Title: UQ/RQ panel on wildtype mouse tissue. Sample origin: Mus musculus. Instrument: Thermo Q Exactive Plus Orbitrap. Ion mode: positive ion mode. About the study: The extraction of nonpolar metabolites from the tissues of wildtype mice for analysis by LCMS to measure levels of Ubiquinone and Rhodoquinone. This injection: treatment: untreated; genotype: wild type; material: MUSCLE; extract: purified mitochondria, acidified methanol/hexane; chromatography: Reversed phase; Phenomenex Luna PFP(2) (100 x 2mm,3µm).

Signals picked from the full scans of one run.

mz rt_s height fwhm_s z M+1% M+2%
905.845 452 2.9e4 10 1 31 -
753.504 452 2.0e4 6 1 62 -
700.556 452 1.7e4 96 - - -
892.695 452 1.6e4 25 - - -
612.505 452 1.5e4 70 - - -
639.416 452 1.3e4 10 - - -
652.451 452 1.5e4 12 1 67 -
649.445 452 1.5e4 6 - - -
939.713 453 4.4e4 17 1 72 -
884.790 453 1.9e4 6 - - -
814.644 453 1.7e4 25 - - -
656.525 453 1.6e4 42 - - -
659.513 453 1.5e4 65 - - -
906.842 453 1.4e4 23 - - -
927.739 453 1.2e4 8 - - -
689.526 454 1.6e4 42 - - -
651.451 454 1.6e4 15 - - -
673.530 455 1.7e4 49 - - -
790.586 455 1.4e4 17 - - -
941.713 455 2.9e4 20 - - -
648.461 455 1.4e4 10 - - -
677.478 456 1.8e4 9 - - -
879.830 457 2.2e4 6 - - -
730.562 457 2.1e4 58 - - -
661.508 457 2.0e4 12 1 28 -
836.582 457 1.6e4 31 - - -
721.498 457 1.6e4 11 - - -
748.555 457 1.9e4 15 - - -
601.469 457 1.8e4 25 - - -
746.554 457 1.6e4 5 - - -
647.462 457 1.3e4 12 - - -
915.695 458 2.2e4 16 - - -
693.470 458 1.7e4 22 - - -
791.544 458 1.5e4 4 - - -
619.441 458 1.4e4 4 - - -
945.721 458 1.3e4 9 - - -
707.489 458 1.2e4 13 - - -
648.472 459 1.4e4 6 - - -
705.514 459 1.3e4 12 - - -
633.454 459 1.2e4 13 - - -
917.701 459 2.3e4 29 - - -
666.464 459 1.7e4 57 1 63 -
757.465 459 1.3e4 20 - - -
753.512 460 2.2e4 15 - - -
710.509 460 1.9e4 10 - - -
913.704 461 3.9e4 10 - - -
869.697 462 2.8e4 9 - - -
645.503 462 2.0e4 28 - - -
767.532 462 1.8e4 30 - - -
879.808 462 1.8e4 4 - - -
886.698 462 1.4e4 28 - - -
614.488 462 2.9e4 73 - - -
793.598 462 1.9e4 44 - - -
721.497 462 1.6e4 23 - - -
677.489 462 1.5e4 11 - - -
975.750 462 1.2e4 6 - - -
638.616 463 2.4e4 10 - - -
601.475 463 1.7e4 5 - - -
910.694 463 1.6e4 9 - - -
832.640 463 1.4e4 18 - - -
810.554 464 1.9e4 2 - - -
733.548 464 1.5e4 20 - - -
760.575 465 1.8e4 6 - - -
690.527 465 1.6e4 10 - - -
907.798 465 2.0e4 6 - - -
911.702 467 3.4e4 31 - - -
900.803 467 1.4e4 4 - - -
925.751 467 1.5e4 10 - - -
648.470 467 1.4e4 8 - - -
882.784 468 2.4e4 5 - - -
940.734 470 1.2e4 12 - - -
909.681 470 2.2e4 12 - - -
887.703 470 1.4e4 14 - - -
904.837 470 1.3e4 12 - - -
913.716 471 2.8e4 8 - - -
872.731 471 2.4e4 6 - - -
697.655 471 2.1e4 7 - - -
835.572 471 2.1e4 50 - - -
858.668 471 1.5e4 18 - - -
770.615 471 1.3e4 5 - - -
933.686 471 1.3e4 12 1 82 -
941.722 471 1.2e4 7 - - -
911.718 472 3.5e4 5 - - -
788.605 472 1.8e4 6 - - -
863.615 472 1.5e4 21 - - -
851.787 472 1.2e4 10 1 40 -
909.688 473 3.0e4 26 1 66 -
937.730 473 2.6e4 16 1 78 -
883.675 473 2.5e4 16 - - -
643.520 473 1.6e4 16 - - -
786.601 473 1.3e4 15 1 76 -
777.579 473 1.2e4 24 - - -
916.849 474 1.7e4 10 - - -
713.447 474 1.5e4 7 - - -
761.579 474 1.3e4 20 - - -
936.709 474 1.3e4 15 - - -
706.510 474 1.2e4 17 - - -
890.823 475 2.5e4 12 - - -
891.844 476 1.4e4 4 - - -
682.634 476 1.4e4 14 - - -
